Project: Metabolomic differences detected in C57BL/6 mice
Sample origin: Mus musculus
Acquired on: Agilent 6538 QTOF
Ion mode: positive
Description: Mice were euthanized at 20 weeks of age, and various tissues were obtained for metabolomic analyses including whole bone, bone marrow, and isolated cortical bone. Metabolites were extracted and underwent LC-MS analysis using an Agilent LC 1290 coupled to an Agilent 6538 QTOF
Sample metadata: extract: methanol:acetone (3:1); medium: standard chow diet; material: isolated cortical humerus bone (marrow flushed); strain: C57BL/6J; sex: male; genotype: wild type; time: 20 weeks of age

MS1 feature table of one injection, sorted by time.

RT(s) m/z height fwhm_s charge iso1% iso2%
109 905.514 5.7e3 25 - - -
109 264.075 3.3e3 15 - - -
109 548.321 3.2e3 12 - - -
109 279.078 2.8e3 41 - - -
109 140.103 2.0e3 18 - - -
109 450.282 2.0e3 33 - - -
109 370.007 2.0e3 16 - - -
109 531.032 1.3e3 12 - - -
111 554.282 3.2e3 20 - - -
111 242.131 2.4e3 7 - - -
111 184.977 2.3e3 22 - - -
111 575.057 1.5e3 16 - - -
111 832.481 1.4e3 22 - - -
112 430.259 5.0e3 25 - - -
112 803.073 4.3e3 14 - - -
112 824.682 3.7e3 16 - - -
112 937.462 3.4e3 18 1 54 -
112 503.056 2.6e3 19 - - -
112 186.109 2.3e3 46 - - -
112 445.270 1.6e3 15 - - -
112 683.421 1.3e3 12 - - -
114 412.237 9.7e3 11 2 48 -
114 443.005 2.7e3 22 - - -
114 865.619 2.3e3 23 - - -
114 787.470 1.7e3 8 - - -
114 907.516 1.6e3 16 - - -
114 811.066 1.6e3 8 - - -
115 133.084 7.5e3 22 - - -
115 240.149 6.9e3 19 - - -
115 631.112 6.3e3 10 - - -
115 383.038 5.5e3 8 - - -
115 485.030 5.0e3 23 - - -
115 364.164 4.9e3 25 - - -
115 453.164 2.6e3 8 - - -
115 502.315 2.5e3 18 - - -
115 927.629 2.1e3 54 - - -
115 511.020 1.8e3 14 - - -
115 750.535 1.6e3 10 - - -
115 957.525 1.6e3 11 - - -
115 817.079 1.5e3 18 - - -
115 553.022 1.4e3 20 - - -
115 887.594 1.2e3 12 - - -
116 275.141 6.4e3 25 - - -
116 551.036 5.3e3 10 - - -
116 337.123 4.4e3 22 - - -
116 332.972 4.2e3 20 - - -
116 889.663 4.0e3 8 - - -
116 777.566 4.0e3 18 - - -
116 307.059 3.6e3 19 - - -
116 254.960 2.9e3 10 - - -
116 466.994 2.6e3 15 - - -
116 645.336 2.3e3 22 - - -
116 663.046 1.9e3 10 - - -
116 793.042 1.4e3 8 - - -
118 385.137 9.4e3 12 - - -
118 377.024 6.2e3 11 - - -
118 243.079 5.5e3 11 - - -
118 162.109 5.4e3 14 - - -
118 545.028 4.3e3 10 - - -
118 267.050 4.2e3 15 - - -
118 836.581 3.9e3 19 1 71 -
118 309.012 3.9e3 18 - - -
118 573.016 3.8e3 12 - - -
118 567.013 3.7e3 12 - - -
118 318.908 3.5e3 16 - - -
118 864.615 3.4e3 15 - - -
118 142.979 3.3e3 37 - - -
118 474.283 3.2e3 18 - - -
118 212.972 3.1e3 19 - - -
118 792.562 3.0e3 11 - - -
118 177.107 2.8e3 16 - - -
118 338.983 2.6e3 31 - - -
118 588.993 2.4e3 8 - - -
118 725.049 2.0e3 5 - - -
118 265.059 2.0e3 25 - - -
118 859.044 2.0e3 8 - - -
118 506.987 1.8e3 14 - - -
119 233.093 4.0e3 25 - - -
119 926.628 3.5e3 40 - - -
119 391.222 3.2e3 8 - - -
119 468.295 2.3e3 26 - - -
119 875.523 1.7e3 10 - - -
119 634.997 1.7e3 10 - - -
119 450.953 1.7e3 7 - - -
120 330.995 5.1e3 19 - - -
120 956.640 4.7e3 20 1 69 -
120 528.974 3.8e3 12 - - -
120 505.008 3.7e3 12 - - -
120 873.544 3.4e3 12 1 68 -
120 681.005 2.6e3 12 - - -
120 422.939 2.6e3 15 - - -
120 331.204 2.4e3 59 - - -
120 480.247 2.4e3 11 - - -
120 475.298 2.2e3 19 - - -
120 317.116 2.2e3 33 - - -
120 970.656 1.9e3 11 - - -
120 856.579 1.8e3 33 - - -
120 942.623 1.7e3 15 - - -
122 408.186 6.5e3 22 - - -
122 264.075 5.3e3 7 - - -
122 460.986 4.8e3 15 - - -
122 528.966 4.4e3 15 - - -
122 142.082 3.6e3 10 - - -
122 340.349 3.4e3 12 - - -
122 446.283 2.7e3 14 - - -
122 767.503 2.3e3 10 - - -
122 526.992 1.8e3 15 - - -
122 128.104 1.8e3 18 - - -
122 273.160 1.6e3 19 - - -
122 595.366 1.3e3 10 - - -
123 441.257 1.0e4 10 2 56 -
123 913.503 9.0e3 5 1 43 -
123 377.207 3.1e3 22 - - -
123 422.947 3.0e3 8 - - -
123 311.119 2.4e3 7 - - -
123 431.775 2.3e3 14 - - -
123 344.926 2.3e3 18 - - -
123 200.970 2.1e3 33 - - -
123 490.930 1.8e3 8 - - -
123 538.334 1.7e3 15 - - -
123 981.484 1.6e3 11 - - -
124 354.958 9.2e3 16 - - -
124 200.123 6.5e3 20 - - -
124 154.038 6.3e3 16 - - -
124 476.299 6.1e3 19 - - -
124 928.609 5.9e3 20 - - -
124 482.803 2.9e3 14 2 71 -
124 351.024 2.5e3 23 - - -
124 455.989 2.3e3 14 - - -
124 930.488 2.0e3 7 - - -
126 477.971 6.3e3 11 1 32 -
126 319.169 5.5e3 11 - - -
126 281.979 4.8e3 19 - - -
126 415.973 4.7e3 14 - - -
126 507.786 4.6e3 8 - - -
126 545.962 3.3e3 14 - - -
126 567.940 2.3e3 8 - - -
126 992.577 2.0e3 12 - - -
126 562.954 1.9e3 16 - - -
127 410.248 6.6e3 15 - - -
127 150.993 4.2e3 45 - - -
127 287.985 3.9e3 7 - - -
127 499.956 3.8e3 16 - - -
127 335.165 3.4e3 18 - - -
127 410.755 3.1e3 11 - - -
127 540.967 1.8e3 16 - - -
127 584.932 1.7e3 8 - - -
127 853.572 1.5e3 7 - - -
129 206.170 5.9e3 14 - - -
129 523.262 5.5e3 16 1 30 -
129 441.996 3.7e3 12 - - -
129 344.254 2.8e3 15 - - -
129 575.908 2.5e3 18 - - -
129 630.937 2.1e3 14 - - -
129 361.917 2.0e3 5 - - -
129 799.962 1.3e3 8 - - -
130 287.142 4.0e3 27 - - -
130 507.919 2.8e3 33 - - -
130 302.124 2.6e3 25 - - -
130 825.551 2.4e3 5 1 60 -
130 647.927 1.9e3 10 - - -
130 883.583 1.8e3 15 - - -
130 357.018 1.8e3 8 - - -
131 597.302 1.0e4 18 1 27 -
131 139.104 7.4e3 48 - - -
131 250.196 6.0e3 10 - - -
131 452.210 5.5e3 20 - - -
131 185.958 5.4e3 31 - - -
131 272.178 3.1e3 14 - - -
131 372.238 3.0e3 29 - - -
131 917.567 2.5e3 15 - - -
131 295.147 2.0e3 14 - - -
131 361.144 1.9e3 34 - - -
133 117.101 5.9e3 14 - - -
133 287.961 5.2e3 23 - - -
133 464.270 4.3e3 14 - - -
133 442.003 3.8e3 12 - - -
133 225.029 3.6e3 12 - - -
133 374.012 3.0e3 18 - - -
133 195.044 2.5e3 16 - - -
133 393.164 2.1e3 7 - - -
133 728.866 1.9e3 16 - - -
134 116.106 9.7e3 29 - - -
134 453.786 6.8e3 31 - - -
134 421.232 3.3e3 19 - - -
134 957.524 2.9e3 18 1 58 -
134 458.987 2.9e3 12 - - -
134 410.917 2.1e3 18 - - -
134 536.906 1.9e3 7 - - -
134 815.510 1.9e3 11 - - -
134 467.799 1.9e3 5 - - -
134 974.519 1.8e3 7 - - -
134 453.290 1.7e3 14 - - -
134 366.956 1.7e3 14 - - -
134 257.951 1.7e3 19 - - -
135 284.179 7.9e3 18 - - -
135 388.935 6.9e3 18 - - -
135 473.911 5.3e3 14 - - -
135 456.918 4.5e3 12 - - -
135 161.132 4.2e3 35 - - -
135 362.890 3.8e3 10 - - -
135 541.898 3.5e3 20 - - -
135 626.873 3.0e3 15 - - -
135 240.963 2.7e3 22 - - -
135 119.123 2.4e3 61 - - -
135 274.940 1.7e3 15 - - -
135 165.009 1.7e3 25 - - -
135 178.140 1.7e3 18 - - -
135 715.910 1.3e3 11 - - -
137 529.294 8.5e3 23 2 63 -
137 641.323 6.6e3 7 - - -
137 329.232 4.6e3 18 - - -
137 182.113 4.0e3 46 - - -
137 609.888 3.5e3 22 - - -
137 524.911 3.4e3 19 - - -
137 372.943 2.9e3 23 - - -
137 1035.594 2.7e3 11 1 72 -
137 189.968 2.1e3 8 - - -
137 762.847 2.0e3 12 - - -
137 550.620 1.7e3 35 - - -
137 936.864 1.5e3 7 - - -
137 779.847 1.5e3 8 - - -
138 991.605 9.8e3 27 1 56 -
138 116.988 5.6e3 26 - - -
138 194.073 4.4e3 16 - - -
138 949.585 3.7e3 26 - - -
138 363.195 3.6e3 12 - - -
138 151.121 3.4e3 40 - - -
138 677.868 3.3e3 16 - - -
138 314.187 3.0e3 8 - - -
138 234.060 2.6e3 15 - - -
138 518.334 2.4e3 30 2 62 -
138 113.105 2.3e3 37 - - -
138 304.954 2.3e3 18 - - -
138 745.855 2.0e3 18 - - -
138 269.951 1.9e3 19 - - -
138 711.868 1.5e3 11 - - -
138 1051.787 1.4e3 11 - - -
139 518.215 6.0e3 12 - - -
139 259.086 5.7e3 14 - - -
139 247.108 3.7e3 11 - - -
139 592.899 3.0e3 27 - - -
139 325.940 1.9e3 16 - - -
139 813.852 1.9e3 12 - - -
139 881.830 1.8e3 26 1 78 -
139 558.885 1.7e3 5 - - -
139 563.878 1.3e3 7 - - -
141 511.830 4.6e3 11 - - -
141 154.082 4.3e3 16 - - -
141 321.142 4.0e3 10 - - -
141 660.881 2.4e3 33 - - -
141 210.144 1.9e3 10 - - -
141 252.965 1.9e3 16 - - -
141 500.415 1.7e3 8 - - -
141 461.913 1.5e3 14 - - -
141 966.819 1.4e3 14 - - -
141 135.118 1.3e3 33 - - -
141 713.930 1.3e3 12 - - -
142 321.148 4.9e3 12 - - -
142 567.294 3.5e3 18 - - -
142 379.188 3.3e3 15 - - -
142 508.915 2.8e3 26 - - -
142 482.803 2.3e3 12 2 74 -
142 865.838 1.8e3 16 - - -
142 849.905 1.4e3 7 - - -
144 345.902 8.0e3 20 - - -
144 573.315 5.9e3 34 - - -
144 489.813 4.8e3 33 2 76 -
144 498.868 4.6e3 19 - - -
144 482.811 2.7e3 22 2 63 -
144 642.336 2.2e3 7 - - -
144 347.158 2.2e3 18 - - -
144 934.884 2.0e3 22 - - -
144 949.818 1.8e3 25 - - -
144 967.814 1.5e3 11 - - -
144 797.858 1.5e3 14 - - -
145 464.885 8.6e3 22 - - -
145 481.879 7.5e3 18 - - -
145 192.941 7.4e3 20 - - -
145 413.891 7.2e3 20 - - -
145 549.861 6.6e3 16 - - -
145 328.917 6.0e3 18 - - -
145 360.357 4.3e3 27 - - -
145 770.821 3.8e3 11 - - -
145 593.890 2.3e3 16 - - -
145 933.815 2.3e3 20 - - -
145 950.817 2.1e3 10 - - -
145 847.828 1.8e3 10 - - -
145 1093.745 1.8e3 8 - - -
145 898.822 1.6e3 16 - - -
145 915.811 1.4e3 11 - - -
146 175.952 9.5e3 23 - - -
146 326.373 8.8e3 30 - - -
146 561.239 8.4e3 14 1 32 -
146 396.904 6.4e3 23 - - -
146 277.917 5.9e3 19 - - -
146 566.855 5.5e3 10 - - -
146 634.839 5.4e3 18 - - -
146 685.842 5.1e3 11 - - -
146 702.831 5.0e3 15 - - -
146 719.824 4.6e3 8 - - -
146 770.812 4.2e3 15 - - -
146 478.906 3.7e3 12 - - -
146 974.777 2.6e3 18 - - -
146 1042.761 2.5e3 14 - - -
146 1001.550 2.2e3 27 - - -
146 1059.755 2.2e3 10 - - -
146 963.554 2.2e3 7 1 83 -
146 1110.747 2.0e3 11 - - -
146 440.929 1.8e3 18 - - -
146 1076.747 1.8e3 12 - - -
146 274.121 1.7e3 12 - - -
146 899.818 1.6e3 5 - - -
148 551.305 8.9e3 31 2 54 -
148 232.149 6.1e3 35 - - -
148 617.850 6.1e3 18 - - -
148 753.826 4.9e3 16 - - -
148 275.107 3.9e3 18 - - -
148 906.788 3.6e3 14 - - -
148 838.804 3.4e3 12 - - -
148 297.974 3.0e3 15 - - -
148 1025.763 2.7e3 14 - - -
148 407.217 2.6e3 12 - - -
148 468.288 2.1e3 12 - - -
148 465.260 1.9e3 27 - - -
148 1195.725 1.7e3 8 - - -
148 1017.799 1.6e3 18 1 85 -
148 1229.720 1.6e3 10 - - -
149 270.311 9.4e3 26 - - -
149 389.175 7.9e3 12 1 22 -
149 455.277 6.0e3 30 - - -
149 532.877 5.5e3 19 - - -
149 668.844 5.2e3 15 - - -
149 685.833 4.7e3 22 - - -
149 311.923 4.3e3 25 - - -
149 352.185 4.1e3 15 - - -
149 189.067 3.6e3 15 - - -
149 889.797 3.1e3 18 - - -
149 887.568 3.0e3 26 - - -
149 439.141 2.7e3 20 - - -
149 957.786 2.7e3 20 - - -
149 729.861 1.7e3 19 - - -
150 344.222 9.7e3 14 - - -
150 123.939 8.0e3 16 - - -
150 600.860 5.5e3 18 - - -
150 901.538 4.7e3 8 1 44 -
150 462.264 4.6e3 11 2 55 -
150 685.350 3.7e3 5 - - -
150 1035.628 3.1e3 30 - - -
150 451.796 2.5e3 12 - - -
150 423.211 2.1e3 15 - - -
150 644.886 1.8e3 12 - - -
150 252.959 1.6e3 15 - - -
150 1001.810 1.4e3 12 - - -
152 447.894 8.5e3 15 - - -
152 379.913 6.5e3 25 - - -
152 387.941 3.4e3 12 - - -
152 940.793 2.7e3 8 - - -
152 861.486 2.7e3 14 - - -
152 872.805 2.6e3 12 - - -
152 497.315 2.5e3 37 - - -
152 1008.770 2.4e3 20 - - -
152 421.896 2.3e3 10 - - -
152 128.104 2.0e3 22 - - -
152 475.298 1.8e3 11 - - -
152 353.910 1.5e3 5 - - -
153 286.965 4.9e3 14 - - -
153 327.065 4.2e3 20 - - -
153 106.108 4.0e3 26 - - -
153 804.819 3.6e3 18 - - -
153 855.809 3.3e3 8 - - -
153 294.932 3.3e3 20 - - -
153 319.953 3.1e3 14 - - -
153 514.303 2.6e3 14 - - -
153 557.874 2.3e3 8 - - -
153 642.847 2.2e3 12 - - -
153 472.429 2.0e3 18 - - -
153 178.117 1.9e3 14 - - -
153 864.835 1.8e3 23 - - -
153 1093.758 1.8e3 5 - - -
154 362.917 6.4e3 12 - - -
154 259.909 5.9e3 15 - - -
154 242.283 5.3e3 12 - - -
154 583.873 4.4e3 16 - - -
154 736.831 3.6e3 23 - - -
154 1007.581 3.6e3 12 1 54 -
154 321.055 3.2e3 12 - - -
154 599.846 2.2e3 11 - - -
154 923.799 2.1e3 8 - - -
154 763.866 1.9e3 7 - - -
154 684.822 1.9e3 8 - - -
154 477.796 1.8e3 8 - - -
154 956.778 1.7e3 7 - - -
154 395.886 1.7e3 14 - - -
156 430.908 7.8e3 11 - - -
156 1021.617 7.3e3 27 1 58 23
156 216.918 7.2e3 16 - - -
156 504.820 6.6e3 12 2 76 -
156 106.948 4.7e3 10 - - -
156 555.232 4.5e3 15 - - -
